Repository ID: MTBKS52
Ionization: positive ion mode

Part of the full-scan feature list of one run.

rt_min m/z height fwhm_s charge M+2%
16.68 610.135 1.1e2 9 - -
16.69 391.261 4.4e2 4 - -
16.69 803.477 2.9e2 2 - -
16.69 149.023 1.1e2 4 - -
16.69 392.271 1.1e2 5 - -
16.70 414.245 3.9e2 5 1 -
16.70 582.547 6.1e1 4 - -
16.72 393.276 3.3e2 4 1 -
16.73 611.138 6.5e1 8 - -
16.74 580.536 7.2e1 5 - -
16.74 594.550 6.8e1 5 - -
16.74 582.534 6.1e1 5 - -
16.75 578.519 7.1e1 11 - -
16.77 564.507 6.3e1 28 - -
16.79 596.561 6.0e1 4 - -
16.79 566.527 6.1e1 5 - -
16.80 634.579 6.2e1 5 - -
16.82 604.532 6.5e1 7 - -
16.82 636.582 6.5e1 11 - -
16.84 606.539 7.6e1 6 - -
16.84 608.565 6.6e1 6 - -
16.85 592.536 7.4e1 8 - -
16.85 580.528 6.7e1 10 - -
16.85 634.568 6.5e1 10 - -
16.86 582.546 6.2e1 11 - -
16.90 650.604 7.0e1 16 - -
16.90 636.593 6.1e1 4 - -
16.91 536.122 1.2e2 4 - -
16.92 592.519 6.5e1 4 - -
16.93 536.130 1.3e2 6 - -
16.93 622.576 6.7e1 4 - -
16.93 566.524 5.9e1 5 - -
16.94 606.546 7.7e1 6 - -
16.94 632.559 7.3e1 15 - -
16.94 564.511 6.3e1 5 - -
16.95 265.950 6.4e1 4 - -
16.96 594.548 7.8e1 11 - -
16.97 580.525 7.3e1 5 - -
16.97 692.630 6.0e1 12 - -
17.01 957.465 6.7e1 4 - -
17.01 593.530 5.9e1 16 - -
17.02 564.501 6.1e1 3 - -
17.05 675.620 4.3e2 3 1 -
17.05 959.482 3.5e2 7 1 23
17.05 250.171 3.3e2 4 - -
17.05 321.299 3.0e2 3 - -
17.05 228.189 9.5e1 3 - -
17.05 338.762 9.0e1 2 - -
17.06 406.303 8.9e1 4 - -
17.07 312.312 1.2e2 3 - -
17.07 578.522 7.8e1 14 - -
17.07 632.563 7.0e1 4 - -
17.08 650.592 9.1e1 6 - -
17.08 582.552 7.0e1 5 - -
17.08 624.580 6.8e1 3 - -
17.08 933.440 6.2e1 6 - -
17.09 622.572 9.4e1 11 - -
17.09 576.503 6.9e1 7 - -
17.09 666.623 6.2e1 7 - -
17.10 636.586 8.7e1 12 - -
17.10 616.529 6.3e1 43 - -
17.11 634.568 9.7e1 22 - -
17.11 610.564 8.9e1 7 - -
17.11 604.528 8.0e1 18 - -
17.11 623.565 7.2e1 9 - -
17.12 536.472 7.3e1 23 - -
17.12 658.560 7.1e1 8 - -
17.12 650.601 9.1e1 3 - -
17.12 590.516 7.3e1 8 - -
17.13 441.270 3.4e2 15 - -
17.13 419.290 1.6e2 10 1 -
17.13 339.323 8.6e1 4 - -
17.13 578.514 8.0e1 11 - -
17.13 413.245 7.2e1 10 - -
17.13 609.556 6.5e1 21 - -
17.14 566.517 9.7e1 14 - -
17.15 592.533 1.0e2 30 - -
17.15 596.560 8.8e1 15 - -
17.15 678.617 7.0e1 15 - -
17.15 605.530 6.2e1 12 - -
17.16 606.540 9.6e1 5 - -
17.16 634.577 9.5e1 11 1 -
17.16 646.571 8.2e1 28 - -
17.16 554.521 6.7e1 11 - -
17.17 660.585 8.3e1 20 - -
17.17 580.534 9.4e1 51 - -
17.17 609.565 7.0e1 12 - -
17.17 635.564 6.9e1 5 - -
17.17 602.511 6.0e1 19 - -
17.18 419.294 1.2e2 12 - -
17.18 620.558 1.0e2 36 - -
17.18 568.534 7.7e1 13 - -
17.18 595.543 6.0e1 5 - -
17.19 648.578 8.5e1 7 - -
17.20 608.558 1.1e2 46 - -
17.20 622.572 9.1e1 4 - -
17.20 578.523 8.5e1 7 - -
17.20 664.609 7.7e1 28 - -
17.21 636.578 1.0e2 8 1 -
17.21 443.298 6.9e1 10 - -
17.21 652.612 6.7e1 6 - -
17.22 442.273 1.0e2 10 - -
17.22 648.591 8.8e1 12 - -
17.23 634.574 1.0e2 22 - -
17.23 368.369 8.0e1 6 - -
17.23 158.964 6.9e1 10 - -
17.23 674.585 6.3e1 6 - -
17.23 548.473 5.9e1 24 - -
17.23 443.302 6.9e1 7 - -
17.23 616.517 6.7e1 12 - -
17.23 619.548 5.9e1 3 - -
17.24 421.300 9.4e1 4 - -
17.24 636.591 8.9e1 6 - -
17.24 564.504 7.5e1 18 - -
17.24 688.605 6.5e1 10 - -
17.25 632.555 9.4e1 41 - -
17.26 764.470 2.1e2 5 1 -
17.26 594.546 1.0e2 19 - -
17.26 610.574 9.3e1 12 1 -
17.26 630.530 6.9e1 12 - -
17.27 692.626 7.3e1 3 - -
17.27 694.439 7.1e1 7 - -
17.27 619.535 6.1e1 5 - -
17.28 708.454 1.6e2 7 1 -
17.28 609.557 7.1e1 6 - -
17.28 750.459 4.0e2 7 1 19
17.28 685.381 2.3e2 6 - -
17.28 764.477 2.3e2 7 1 -
17.28 686.393 1.2e2 3 - -
17.28 763.457 1.0e2 7 - -
17.28 399.287 9.1e1 7 - -
17.28 663.414 8.4e1 8 - -
17.28 566.523 8.3e1 9 - -
17.30 550.489 6.8e1 40 - -
17.30 607.542 6.3e1 4 - -
17.31 650.600 9.1e1 9 - -
17.31 662.601 8.4e1 14 - -
17.31 604.531 8.3e1 15 - -
17.31 590.511 7.7e1 11 - -
17.31 614.490 6.3e1 5 - -
17.33 562.482 6.2e1 6 - -
17.34 399.292 7.2e1 5 - -
17.34 596.561 9.2e1 19 - -
17.34 582.547 7.5e1 23 - -
17.35 621.385 4.9e2 16 1 -
17.35 658.573 6.4e1 6 - -
17.35 338.325 6.2e1 13 - -
17.35 635.569 5.9e1 5 - -
17.36 618.541 1.0e2 63 - -
17.36 421.308 8.1e1 6 - -
17.36 688.595 6.6e1 5 - -
17.36 649.581 6.0e1 8 - -
17.37 616.523 8.1e1 10 - -
17.37 706.626 7.6e1 6 - -
17.37 593.535 6.4e1 15 - -
17.38 265.955 1.0e2 41 - -
17.39 821.463 1.9e2 6 - -
17.39 644.544 7.2e1 3 - -
17.39 550.484 6.3e1 8 - -
17.39 672.571 6.2e1 5 - -
17.41 602.507 6.9e1 9 - -
17.42 582.549 7.5e1 5 - -
17.42 674.593 6.8e1 4 - -
17.44 608.559 1.0e2 22 - -
17.45 594.549 9.9e1 17 1 -
17.45 623.572 7.0e1 13 - -
17.45 606.545 1.0e2 29 - -
17.45 610.579 8.5e1 6 - -
17.45 676.612 7.0e1 6 - -
17.45 658.568 6.4e1 5 - -
17.46 662.597 7.8e1 3 - -
17.46 567.515 6.8e1 7 - -
17.47 609.565 6.0e1 4 - -
17.48 646.566 8.5e1 10 - -
17.48 576.506 6.4e1 5 - -
17.48 628.521 5.9e1 4 - -
17.49 797.446 2.1e3 3 1 17
17.49 771.402 2.5e2 3 - -
17.49 792.490 2.0e2 3 - -
17.49 731.373 1.7e2 3 - -
17.49 865.427 1.7e2 3 1 -
17.49 1021.547 1.1e2 6 - -
17.49 753.344 8.8e1 3 - -
17.50 821.464 3.2e2 7 1 19
17.50 606.549 9.1e1 8 - -
17.50 602.518 6.9e1 5 - -
17.50 672.582 6.2e1 4 1 -
17.50 562.483 6.1e1 6 - -
17.50 593.524 5.9e1 6 - -
17.50 648.579 9.8e1 15 - -
17.50 582.537 7.6e1 11 - -
17.50 690.613 6.6e1 7 - -
17.51 636.585 9.9e1 16 - -
17.51 592.529 8.7e1 5 - -
17.51 604.532 8.7e1 15 - -
17.51 660.583 7.8e1 17 - -
17.51 652.589 7.5e1 5 - -
17.51 554.518 6.2e1 8 - -
17.52 662.588 9.4e1 5 - -
17.52 644.540 7.3e1 5 - -
